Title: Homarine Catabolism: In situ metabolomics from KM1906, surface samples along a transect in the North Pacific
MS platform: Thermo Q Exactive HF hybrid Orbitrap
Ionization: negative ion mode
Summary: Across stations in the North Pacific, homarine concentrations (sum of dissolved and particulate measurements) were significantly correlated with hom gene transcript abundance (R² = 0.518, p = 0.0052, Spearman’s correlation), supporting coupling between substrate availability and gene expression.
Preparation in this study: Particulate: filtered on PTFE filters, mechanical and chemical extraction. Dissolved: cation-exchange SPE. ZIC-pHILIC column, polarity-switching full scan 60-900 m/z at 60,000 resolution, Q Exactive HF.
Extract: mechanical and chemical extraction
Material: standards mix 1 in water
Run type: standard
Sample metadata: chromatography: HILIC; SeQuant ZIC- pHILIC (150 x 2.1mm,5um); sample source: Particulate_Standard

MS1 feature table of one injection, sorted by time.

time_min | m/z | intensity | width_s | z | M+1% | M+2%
20.43 | 65.997 | 2.4e5 | 6 | - | - | -
20.43 | 69.008 | 1.7e5 | 8 | - | - | -
20.43 | 140.046 | 1.2e5 | 16 | - | - | -
20.43 | 138.030 | 8.5e4 | 7 | - | - | -
20.43 | 123.019 | 8.3e4 | 14 | - | - | -
20.43 | 96.056 | 7.1e4 | 31 | - | - | -
20.43 | 179.057 | 6.1e4 | 12 | - | - | -
20.46 | 61.002 | 1.5e5 | 7 | - | - | -
20.46 | 119.024 | 8.5e4 | 25 | - | - | -
20.46 | 193.973 | 7.9e4 | 44 | - | - | -
20.46 | 164.939 | 6.9e4 | 10 | - | - | -
20.46 | 108.056 | 6.5e4 | 19 | - | - | -
20.46 | 133.059 | 6.4e4 | 5 | - | - | -
20.46 | 135.055 | 6.1e4 | 11 | - | - | -
20.47 | 172.007 | 5.9e4 | 12 | - | - | -
20.47 | 225.089 | 5.4e4 | 11 | - | - | -
20.47 | 134.984 | 4.9e4 | 17 | - | - | -
20.49 | 61.115 | 1.3e5 | 7 | - | - | -
20.52 | 138.914 | 6.8e4 | 60 | - | - | -
20.52 | 119.061 | 3.7e4 | 8 | - | - | -
20.55 | 258.944 | 8.9e4 | 9 | - | - | -
20.55 | 155.946 | 5.3e4 | 7 | - | - | -
20.56 | 61.001 | 2.3e5 | 64 | - | - | -
20.56 | 166.952 | 6.0e4 | 8 | - | - | -
20.58 | 232.931 | 5.7e4 | 7 | - | - | -
20.62 | 157.051 | 2.5e5 | 12 | - | - | -
20.62 | 198.078 | 1.4e5 | 26 | - | - | -
20.62 | 144.056 | 1.2e5 | 25 | - | - | -
20.62 | 191.057 | 9.7e4 | 9 | - | - | -
20.62 | 228.089 | 9.6e4 | 10 | - | - | -
20.62 | 165.077 | 8.1e4 | 6 | - | - | -
20.62 | 220.945 | 6.2e4 | 6 | - | - | -
20.62 | 230.967 | 6.2e4 | 14 | - | - | -
20.62 | 89.013 | 5.6e4 | 11 | - | - | -
20.62 | 61.027 | 5.3e4 | 7 | - | - | -
20.62 | 135.067 | 4.2e4 | 10 | - | - | -
20.64 | 142.962 | 6.5e4 | 44 | - | - | -
20.64 | 257.948 | 4.9e4 | 8 | - | - | -
20.64 | 215.083 | 4.8e4 | 10 | - | - | -
20.67 | 288.958 | 6.0e4 | 7 | - | - | -
20.68 | 185.010 | 6.2e4 | 9 | - | - | -
20.68 | 100.039 | 5.2e4 | 8 | - | - | -
20.70 | 135.056 | 1.0e5 | 16 | - | - | -
20.71 | 188.954 | 9.3e4 | 8 | - | - | -
20.73 | 212.017 | 1.2e5 | 159 | - | - | -
20.73 | 146.024 | 5.2e4 | 9 | - | - | -
20.74 | 212.876 | 1.4e5 | 18 | - | - | -
20.74 | 283.631 | 5.2e4 | 8 | - | - | -
20.74 | 91.980 | 4.5e4 | 12 | - | - | -
20.76 | 158.016 | 5.3e4 | 11 | - | - | -
20.77 | 212.132 | 1.1e5 | 61 | - | - | -
20.77 | 71.013 | 6.3e4 | 18 | - | - | -
20.77 | 211.063 | 5.4e4 | 5 | - | - | -
20.80 | 131.035 | 3.0e5 | 6 | - | - | -
20.80 | 175.062 | 2.6e5 | 6 | - | - | -
20.82 | 143.071 | 6.6e4 | 26 | - | - | -
20.82 | 184.062 | 6.4e4 | 10 | - | - | -
20.83 | 173.083 | 9.0e4 | 16 | - | - | -
20.83 | 173.977 | 8.2e4 | 18 | - | - | -
20.83 | 117.018 | 7.1e4 | 49 | - | - | -
20.85 | 212.235 | 2.0e5 | 14 | - | - | -
20.85 | 61.036 | 6.2e4 | 11 | - | - | -
20.86 | 156.000 | 1.6e5 | 14 | - | - | -
20.88 | 101.060 | 2.4e5 | 248 | - | - | -
20.88 | 111.019 | 1.9e5 | 12 | - | - | -
20.88 | 138.066 | 1.7e5 | 14 | - | - | -
20.88 | 113.035 | 1.5e5 | 10 | - | - | -
20.88 | 99.019 | 1.4e5 | 10 | - | - | -
20.88 | 67.029 | 1.4e5 | 10 | - | - | -
20.88 | 150.030 | 1.2e5 | 12 | - | - | -
20.88 | 75.008 | 1.2e5 | 83 | - | - | -
20.88 | 165.077 | 9.0e4 | 12 | - | - | -
20.88 | 191.057 | 8.7e4 | 11 | - | - | -
20.88 | 133.059 | 8.7e4 | 23 | - | - | -
20.88 | 108.056 | 7.0e4 | 17 | - | - | -
20.89 | 81.045 | 2.7e5 | 16 | - | - | -
20.89 | 159.067 | 2.4e5 | 14 | - | - | -
20.89 | 139.050 | 9.4e4 | 8 | - | - | -
20.89 | 195.906 | 8.7e4 | 17 | - | - | -
20.89 | 123.019 | 8.5e4 | 28 | - | - | -
20.89 | 63.961 | 7.0e4 | 14 | - | - | -
20.89 | 178.062 | 6.7e4 | 7 | - | - | -
20.89 | 104.024 | 6.0e4 | 5 | - | - | -
20.91 | 110.035 | 2.3e5 | 6 | - | - | -
20.91 | 111.055 | 1.5e5 | 14 | - | - | -
20.91 | 227.020 | 1.3e5 | 42 | - | - | -
20.91 | 201.078 | 9.8e4 | 14 | - | - | -
20.91 | 135.030 | 7.2e4 | 23 | - | - | -
20.91 | 151.051 | 4.9e4 | 7 | - | - | -
20.92 | 82.040 | 2.7e5 | 10 | - | - | -
20.92 | 124.051 | 2.6e5 | 9 | - | - | -
20.92 | 123.055 | 2.4e5 | 14 | - | - | -
20.92 | 108.019 | 2.4e5 | 13 | - | - | -
20.92 | 125.035 | 2.2e5 | 11 | - | - | -
20.92 | 151.062 | 7.6e4 | 5 | - | - | -
20.92 | 117.045 | 4.9e4 | 7 | - | - | -
20.92 | 147.030 | 4.6e4 | 10 | - | - | -
20.94 | 212.240 | 8.3e4 | 30 | - | - | -
20.94 | 188.954 | 7.5e4 | 33 | - | - | -
20.94 | 185.010 | 5.8e4 | 6 | - | - | -
20.95 | 134.071 | 9.7e4 | 12 | - | - | -
20.95 | 160.062 | 7.5e4 | 9 | - | - | -
20.95 | 200.094 | 6.3e4 | 7 | - | - | -
20.95 | 172.007 | 5.6e4 | 6 | - | - | -
20.97 | 149.046 | 1.6e5 | 14 | - | - | -
20.97 | 138.030 | 1.1e5 | 16 | - | - | -
20.97 | 161.082 | 7.2e4 | 7 | - | - | -
20.97 | 137.046 | 5.7e4 | 11 | - | - | -
20.98 | 157.051 | 2.6e5 | 18 | - | - | -
20.98 | 61.001 | 2.1e5 | 33 | - | - | -
20.98 | 186.078 | 1.6e5 | 16 | - | - | -
20.98 | 119.060 | 6.2e4 | 8 | - | - | -
20.98 | 110.024 | 5.9e4 | 7 | - | - | -
20.98 | 120.019 | 5.7e4 | 13 | - | - | -
20.98 | 146.024 | 5.0e4 | 10 | - | - | -
20.98 | 117.928 | 4.8e4 | 13 | - | - | -
20.98 | 158.035 | 4.8e4 | 4 | - | - | -
21.00 | 272.884 | 7.8e4 | 17 | - | - | -
21.00 | 228.933 | 7.2e4 | 8 | - | - | -
21.00 | 203.093 | 7.0e4 | 10 | - | - | -
21.00 | 165.041 | 6.3e4 | 11 | - | - | -
21.00 | 80.011 | 5.9e4 | 19 | - | - | -
21.01 | 135.035 | 7.3e4 | 52 | - | - | -
21.01 | 112.998 | 7.2e4 | 38 | - | - | -
21.03 | 116.949 | 4.8e4 | 6 | - | - | -
21.04 | 211.912 | 2.2e5 | 7 | - | - | -
21.04 | 173.977 | 9.6e4 | 37 | - | - | -
21.06 | 214.934 | 1.0e5 | 12 | - | - | -
21.06 | 109.941 | 8.0e4 | 72 | - | - | -
21.09 | 103.039 | 5.6e4 | 20 | - | - | -
21.10 | 134.072 | 4.4e4 | 8 | - | - | -
21.13 | 84.019 | 9.4e4 | 11 | - | - | -
21.13 | 76.997 | 6.5e4 | 53 | - | - | -
21.15 | 116.949 | 6.0e4 | 35 | - | - | -
21.15 | 215.083 | 5.5e4 | 6 | - | - | -
21.16 | 136.979 | 5.8e4 | 13 | - | - | -
21.16 | 115.003 | 5.7e4 | 10 | - | - | -
21.18 | 130.040 | 2.9e5 | 29 | - | - | -
21.18 | 160.051 | 1.3e5 | 10 | - | - | -
21.18 | 216.089 | 1.2e5 | 11 | - | - | -
21.18 | 89.013 | 9.7e4 | 6 | - | - | -
21.18 | 108.056 | 5.3e4 | 5 | - | - | -
21.18 | 87.019 | 4.9e4 | 6 | - | - | -
21.20 | 138.030 | 8.7e4 | 12 | - | - | -
21.20 | 188.057 | 6.9e4 | 11 | - | - | -
21.21 | 174.974 | 9.2e4 | 169 | - | - | -
21.21 | 228.933 | 3.9e4 | 5 | - | - | -
21.24 | 122.035 | 2.5e5 | 4 | - | - | -
21.24 | 256.237 | 1.0e5 | 55 | - | - | -
21.27 | 230.967 | 6.0e4 | 12 | - | - | -
21.27 | 238.949 | 4.5e4 | 7 | - | - | -
21.30 | 228.089 | 6.6e4 | 10 | - | - | -
21.30 | 114.985 | 4.3e4 | 8 | - | - | -
21.32 | 156.908 | 8.2e4 | 24 | - | - | -
21.33 | 258.922 | 6.6e4 | 13 | - | - | -
21.33 | 164.082 | 5.7e4 | 16 | - | - | -
21.33 | 103.039 | 5.3e4 | 12 | - | - | -
21.35 | 69.008 | 1.1e5 | 22 | - | - | -
21.35 | 222.930 | 9.6e4 | 51 | - | - | -
21.35 | 134.985 | 6.8e4 | 31 | - | - | -
21.35 | 263.912 | 6.1e4 | 6 | - | - | -
21.35 | 63.961 | 4.3e4 | 5 | - | - | -
21.36 | 165.019 | 6.1e4 | 53 | - | - | -
21.36 | 123.915 | 5.2e4 | 8 | - | - | -
21.36 | 194.970 | 4.4e4 | 11 | - | - | -
21.38 | 123.960 | 4.4e4 | 19 | - | - | -
21.39 | 146.035 | 1.2e5 | 6 | - | - | -
21.39 | 184.063 | 6.9e4 | 18 | - | - | -
21.39 | 205.073 | 6.6e4 | 15 | - | - | -
21.39 | 151.051 | 5.3e4 | 15 | - | - | -
21.41 | 107.024 | 3.1e5 | 5 | - | - | -
21.41 | 95.024 | 2.8e5 | 8 | - | - | -
21.41 | 108.019 | 2.5e5 | 13 | - | - | -
21.41 | 90.009 | 2.1e5 | 7 | - | - | -
21.41 | 164.046 | 1.3e5 | 17 | - | - | -
21.41 | 139.050 | 8.5e4 | 37 | - | - | -
21.41 | 185.083 | 8.1e4 | 6 | - | - | -
21.41 | 96.056 | 7.9e4 | 18 | - | - | -
21.41 | 191.057 | 7.2e4 | 15 | - | - | -
21.41 | 161.082 | 6.0e4 | 14 | - | - | -
21.41 | 174.067 | 4.9e4 | 7 | - | - | -
21.41 | 134.985 | 4.8e4 | 10 | - | - | -
21.45 | 227.017 | 1.0e5 | 50 | - | - | -
21.45 | 212.017 | 9.3e4 | 44 | - | - | -
21.45 | 155.946 | 6.1e4 | 12 | - | - | -
21.47 | 156.000 | 1.3e5 | 14 | - | - | -
21.47 | 141.966 | 7.6e4 | 17 | - | - | -
21.47 | 112.998 | 6.7e4 | 10 | - | - | -
21.47 | 146.024 | 6.7e4 | 7 | - | - | -
21.50 | 227.021 | 7.8e4 | 5 | - | - | -
21.51 | 179.057 | 8.9e4 | 17 | - | - | -
21.51 | 142.962 | 5.9e4 | 14 | - | - | -
21.51 | 141.066 | 4.4e4 | 10 | - | - | -
21.53 | 220.945 | 6.2e4 | 15 | - | - | -
21.53 | 117.019 | 5.7e4 | 12 | - | - | -
21.53 | 116.019 | 5.6e4 | 6 | - | - | -
21.54 | 140.046 | 1.1e5 | 17 | - | - | -
21.54 | 123.019 | 9.8e4 | 15 | - | - | -
21.54 | 138.030 | 9.6e4 | 16 | - | - | -
21.54 | 134.071 | 8.8e4 | 15 | - | - | -
21.54 | 195.947 | 7.4e4 | 5 | - | - | -
21.54 | 110.024 | 5.5e4 | 20 | - | - | -
21.54 | 98.035 | 5.3e4 | 6 | - | - | -
21.54 | 123.983 | 3.6e4 | 5 | - | - | -
21.56 | 115.003 | 7.7e4 | 9 | - | - | -
21.56 | 261.913 | 4.7e4 | 5 | - | - | -
21.57 | 159.011 | 4.3e4 | 13 | - | - | -
21.59 | 185.010 | 5.4e4 | 9 | - | - | -
21.59 | 151.039 | 4.6e4 | 14 | - | - | -
21.59 | 168.948 | 3.7e4 | 12 | - | - | -
21.62 | 92.049 | 2.4e5 | 168 | - | - | -
21.62 | 135.035 | 6.0e4 | 15 | - | - | -
21.62 | 165.040 | 6.0e4 | 7 | - | - | -
21.63 | 203.936 | 5.2e4 | 6 | - | - | -
21.65 | 172.007 | 7.8e4 | 12 | - | - | -
21.68 | 238.949 | 5.6e4 | 11 | - | - | -
21.69 | 61.027 | 5.2e4 | 17 | - | - | -
21.69 | 157.086 | 4.6e4 | 7 | - | - | -
21.71 | 117.928 | 5.7e4 | 6 | - | - | -
21.71 | 238.892 | 5.6e4 | 8 | - | - | -
21.71 | 288.958 | 5.3e4 | 9 | - | - | -
21.71 | 87.019 | 5.3e4 | 6 | - | - | -
21.72 | 228.933 | 4.9e4 | 9 | - | - | -
21.74 | 325.185 | 6.2e4 | 23 | - | - | -
21.74 | 283.630 | 5.5e4 | 35 | - | - | -
21.74 | 80.011 | 5.4e4 | 9 | - | - | -
21.75 | 171.102 | 4.0e4 | 11 | - | - | -
21.77 | 210.079 | 5.9e4 | 8 | - | - | -
21.80 | 61.018 | 2.5e5 | 7 | - | - | -
21.80 | 61.001 | 2.1e5 | 35 | - | - | -
21.80 | 212.241 | 9.4e4 | 7 | - | - | -
21.80 | 146.024 | 6.0e4 | 13 | - | - | -
21.81 | 136.979 | 6.6e4 | 11 | - | - | -
21.83 | 117.018 | 7.6e4 | 11 | - | - | -
21.83 | 203.936 | 5.0e4 | 5 | - | - | -
21.83 | 116.949 | 4.7e4 | 7 | - | - | -
21.83 | 135.030 | 4.7e4 | 11 | - | - | -
21.83 | 128.034 | 4.4e4 | 5 | - | - | -
21.87 | 108.056 | 7.4e4 | 11 | - | - | -
21.87 | 272.884 | 6.5e4 | 39 | - | - | -
21.87 | 220.945 | 5.0e4 | 14 | - | - | -
21.87 | 108.039 | 4.6e4 | 6 | - | - | -
21.89 | 123.893 | 4.4e4 | 14 | - | - | -
21.89 | 156.056 | 3.9e4 | 7 | - | - | -
21.90 | 129.030 | 4.9e4 | 5 | - | - | -
21.92 | 205.073 | 4.5e4 | 6 | - | - | -
21.95 | 227.018 | 1.1e5 | 15 | - | - | -
